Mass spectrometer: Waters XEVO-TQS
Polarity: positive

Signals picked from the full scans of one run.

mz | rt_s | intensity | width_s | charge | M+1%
436.805 | 341 | 1.1e6 | 22 | - | -
438.597 | 341 | 1.1e6 | 22 | - | -
527.888 | 341 | 1.0e6 | 19 | - | -
431.108 | 344 | 1.9e6 | 19 | - | -
408.001 | 344 | 1.6e6 | 55 | - | -
564.309 | 344 | 1.1e6 | 54 | - | -
407.745 | 344 | 1.0e6 | 77 | - | -
161.697 | 344 | 1.0e6 | 23 | - | -
432.068 | 344 | 9.9e5 | 25 | - | -
246.956 | 347 | 1.5e6 | 19 | - | -
528.016 | 347 | 1.3e6 | 19 | - | -
456.775 | 347 | 1.1e6 | 16 | - | -
571.798 | 347 | 1.0e6 | 22 | - | -
429.956 | 350 | 2.1e6 | 129 | - | -
385.854 | 350 | 1.9e6 | 41 | - | -
422.595 | 350 | 1.7e6 | 38 | - | -
438.917 | 350 | 1.4e6 | 28 | - | -
563.797 | 350 | 1.3e6 | 38 | - | -
181.219 | 350 | 1.2e6 | 19 | - | -
372.860 | 350 | 1.2e6 | 32 | - | -
563.733 | 350 | 1.1e6 | 35 | - | -
375.165 | 350 | 8.3e5 | 25 | - | -
358.586 | 353 | 2.4e6 | 135 | - | -
492.620 | 353 | 1.8e6 | 96 | - | -
466.632 | 353 | 1.4e6 | 41 | - | -
349.049 | 353 | 1.2e6 | 19 | - | -
385.598 | 353 | 1.2e6 | 45 | - | -
563.605 | 353 | 1.1e6 | 54 | - | -
527.632 | 353 | 9.4e5 | 28 | - | -
430.276 | 357 | 2.2e6 | 52 | - | -
457.031 | 357 | 1.8e6 | 41 | - | -
501.197 | 357 | 1.7e6 | 35 | - | -
467.016 | 357 | 1.4e6 | 16 | - | -
369.788 | 357 | 1.3e6 | 22 | - | -
466.952 | 357 | 1.2e6 | 63 | - | -
536.721 | 357 | 1.2e6 | 73 | - | -
135.966 | 357 | 1.2e6 | 19 | - | -
161.889 | 357 | 9.5e5 | 22 | - | -
408.193 | 357 | 9.1e5 | 19 | - | -
407.681 | 360 | 1.7e6 | 44 | - | -
467.145 | 360 | 1.6e6 | 32 | - | -
407.617 | 360 | 1.5e6 | 51 | - | -
501.133 | 360 | 1.5e6 | 108 | - | -
438.853 | 360 | 1.4e6 | 22 | - | -
396.351 | 360 | 9.9e5 | 38 | - | -
493.196 | 363 | 2.6e6 | 16 | - | -
430.084 | 363 | 1.7e6 | 143 | - | -
466.760 | 363 | 1.5e6 | 57 | - | -
466.888 | 363 | 1.4e6 | 101 | - | -
598.874 | 363 | 1.3e6 | 35 | - | -
536.914 | 366 | 1.3e6 | 19 | - | -
564.053 | 366 | 1.2e6 | 54 | - | -
493.388 | 366 | 1.2e6 | 44 | - | -
490.572 | 366 | 1.1e6 | 32 | - | -
467.080 | 369 | 1.7e6 | 70 | - | -
359.995 | 369 | 1.5e6 | 22 | - | -
536.785 | 369 | 1.4e6 | 38 | - | -
537.170 | 369 | 1.3e6 | 35 | - | -
162.145 | 369 | 7.5e5 | 13 | - | -
386.174 | 372 | 1.6e6 | 35 | - | -
140.062 | 372 | 1.5e6 | 47 | - | -
369.596 | 372 | 1.4e6 | 25 | - | -
360.827 | 372 | 1.3e6 | 22 | - | -
505.805 | 372 | 1.2e6 | 32 | - | -
439.237 | 372 | 9.1e5 | 13 | - | -
466.696 | 376 | 1.9e6 | 25 | - | -
466.568 | 376 | 1.4e6 | 35 | - | -
572.054 | 376 | 1.3e6 | 22 | - | -
408.961 | 379 | 9.5e5 | 22 | - | -
371.196 | 379 | 9.5e5 | 22 | - | -
528.272 | 382 | 1.5e6 | 28 | - | -
374.973 | 382 | 1.5e6 | 22 | - | -
139.678 | 382 | 1.1e6 | 38 | - | -
438.853 | 382 | 1.1e6 | 19 | - | -
466.504 | 382 | 9.7e5 | 60 | - | -
424.643 | 382 | 9.4e5 | 22 | - | -
359.355 | 385 | 2.0e6 | 28 | - | -
537.106 | 385 | 1.2e6 | 38 | - | -
564.181 | 385 | 1.0e6 | 25 | - | -
337.144 | 385 | 8.4e5 | 25 | - | -
385.854 | 388 | 1.6e6 | 51 | - | -
429.444 | 388 | 9.8e5 | 22 | - | -
385.598 | 388 | 9.3e5 | 16 | - | -
493.260 | 391 | 1.6e6 | 51 | - | -
563.989 | 391 | 1.4e6 | 111 | - | -
465.416 | 391 | 1.4e6 | 60 | - | -
385.918 | 391 | 1.0e6 | 73 | - | -
505.549 | 391 | 8.8e5 | 44 | - | -
161.889 | 391 | 8.5e5 | 13 | - | -
427.907 | 395 | 2.3e6 | 47 | - | -
428.099 | 395 | 1.6e6 | 76 | - | -
407.873 | 395 | 1.6e6 | 66 | - | -
336.888 | 395 | 1.4e6 | 32 | - | -
527.568 | 395 | 9.7e5 | 44 | - | -
490.700 | 395 | 9.2e5 | 19 | - | -
162.017 | 395 | 8.3e5 | 25 | - | -
506.318 | 395 | 7.0e5 | 28 | - | -
427.843 | 398 | 2.1e6 | 76 | - | -
428.163 | 398 | 1.7e6 | 25 | - | -
467.145 | 398 | 8.8e5 | 25 | - | -
427.395 | 401 | 2.7e6 | 25 | - | -
466.440 | 401 | 2.1e6 | 25 | - | -
427.651 | 401 | 2.1e6 | 79 | - | -
427.971 | 401 | 2.0e6 | 66 | - | -
422.723 | 401 | 1.2e6 | 60 | - | -
337.080 | 401 | 1.1e6 | 28 | - | -
493.772 | 401 | 1.0e6 | 32 | - | -
360.635 | 401 | 8.5e5 | 28 | - | -
427.331 | 404 | 1.7e6 | 70 | - | -
369.788 | 404 | 1.2e6 | 28 | - | -
527.760 | 404 | 1.1e6 | 28 | - | -
423.171 | 404 | 1.1e6 | 44 | - | -
490.892 | 404 | 1.0e6 | 41 | - | -
438.917 | 404 | 9.9e5 | 22 | - | -
423.235 | 404 | 8.6e5 | 22 | - | -
427.587 | 407 | 2.1e6 | 98 | - | -
119.195 | 407 | 1.1e6 | 25 | - | -
466.568 | 407 | 9.7e5 | 41 | - | -
457.095 | 407 | 9.7e5 | 101 | - | -
427.267 | 407 | 8.6e5 | 35 | - | -
563.861 | 410 | 1.3e6 | 22 | - | -
278.640 | 410 | 1.2e6 | 73 | - | -
455.175 | 410 | 1.1e6 | 25 | - | -
279.152 | 414 | 9.9e5 | 47 | - | -
527.504 | 414 | 7.8e5 | 60 | - | -
396.351 | 414 | 7.1e5 | 19 | - | -
432.004 | 417 | 1.0e6 | 38 | - | -
408.065 | 417 | 8.3e5 | 25 | - | -
491.084 | 417 | 8.2e5 | 22 | - | -
430.468 | 417 | 7.8e5 | 28 | - | -
427.715 | 420 | 2.5e6 | 82 | - | -
396.095 | 420 | 1.4e6 | 35 | - | -
278.704 | 420 | 1.4e6 | 57 | - | -
494.156 | 420 | 1.0e6 | 44 | - | -
500.813 | 420 | 1.0e6 | 28 | - | -
370.236 | 420 | 9.5e5 | 35 | - | -
408.193 | 420 | 8.7e5 | 74 | - | -
429.828 | 423 | 3.4e6 | 13 | - | -
428.035 | 423 | 2.1e6 | 66 | - | -
140.190 | 423 | 1.0e6 | 70 | - | -
136.030 | 423 | 9.5e5 | 41 | - | -
500.877 | 426 | 1.6e6 | 35 | - | -
395.775 | 426 | 1.4e6 | 63 | - | -
336.824 | 426 | 1.1e6 | 41 | - | -
430.532 | 426 | 9.2e5 | 25 | - | -
427.459 | 429 | 1.7e6 | 41 | - | -
428.355 | 429 | 1.4e6 | 32 | - | -
508.430 | 429 | 1.2e6 | 57 | - | -
428.483 | 429 | 1.2e6 | 25 | - | -
181.027 | 429 | 1.2e6 | 66 | - | -
309.940 | 429 | 9.3e5 | 19 | - | -
427.523 | 432 | 1.9e6 | 73 | - | -
563.925 | 432 | 1.0e6 | 19 | - | -
529.809 | 432 | 9.2e5 | 22 | - | -
493.388 | 432 | 8.5e5 | 32 | - | -
505.677 | 432 | 6.7e5 | 22 | - | -
396.223 | 436 | 1.4e6 | 25 | - | -
358.458 | 436 | 1.3e6 | 41 | - | -
466.760 | 436 | 1.0e6 | 70 | - | -
571.670 | 436 | 6.8e5 | 38 | - | -
508.110 | 439 | 2.3e6 | 87 | - | -
427.779 | 439 | 2.2e6 | 63 | - | -
508.046 | 439 | 2.2e6 | 121 | - | -
336.952 | 439 | 1.4e6 | 35 | - | -
279.024 | 439 | 1.4e6 | 28 | - | -
422.787 | 439 | 1.4e6 | 112 | - | -
428.227 | 439 | 1.2e6 | 95 | - | -
181.091 | 439 | 1.2e6 | 35 | - | -
635.102 | 439 | 1.0e6 | 38 | - | -
456.519 | 439 | 9.8e5 | 19 | - | -
406.785 | 439 | 9.2e5 | 32 | - | -
467.016 | 439 | 8.3e5 | 51 | - | -
507.534 | 442 | 3.1e6 | 83 | - | -
492.492 | 442 | 1.6e6 | 130 | - | -
136.222 | 442 | 1.3e6 | 19 | - | -
508.238 | 442 | 1.1e6 | 80 | - | -
135.838 | 442 | 1.1e6 | 28 | - | -
348.153 | 442 | 1.1e6 | 28 | - | -
505.997 | 442 | 8.3e5 | 16 | - | -
507.662 | 445 | 3.1e6 | 63 | - | -
507.982 | 445 | 2.9e6 | 109 | - | -
430.276 | 445 | 1.3e6 | 63 | - | -
527.760 | 445 | 8.4e5 | 22 | - | -
563.477 | 445 | 8.2e5 | 32 | - | -
430.660 | 445 | 8.1e5 | 19 | - | -
439.173 | 445 | 7.9e5 | 16 | - | -
507.726 | 448 | 2.9e6 | 83 | - | -
507.598 | 448 | 2.7e6 | 80 | - | -
278.768 | 448 | 1.0e6 | 35 | - | -
564.245 | 448 | 9.5e5 | 32 | - | -
396.351 | 448 | 9.2e5 | 25 | - | -
527.952 | 448 | 8.7e5 | 35 | - | -
500.493 | 448 | 8.4e5 | 32 | - | -
467.208 | 448 | 7.3e5 | 28 | - | -
505.742 | 451 | 1.9e6 | 35 | - | -
563.733 | 451 | 1.5e6 | 41 | - | -
423.043 | 451 | 1.4e6 | 22 | - | -
436.869 | 451 | 1.0e6 | 44 | - | -
506.958 | 451 | 9.8e5 | 28 | - | -
500.813 | 451 | 9.7e5 | 45 | - | -
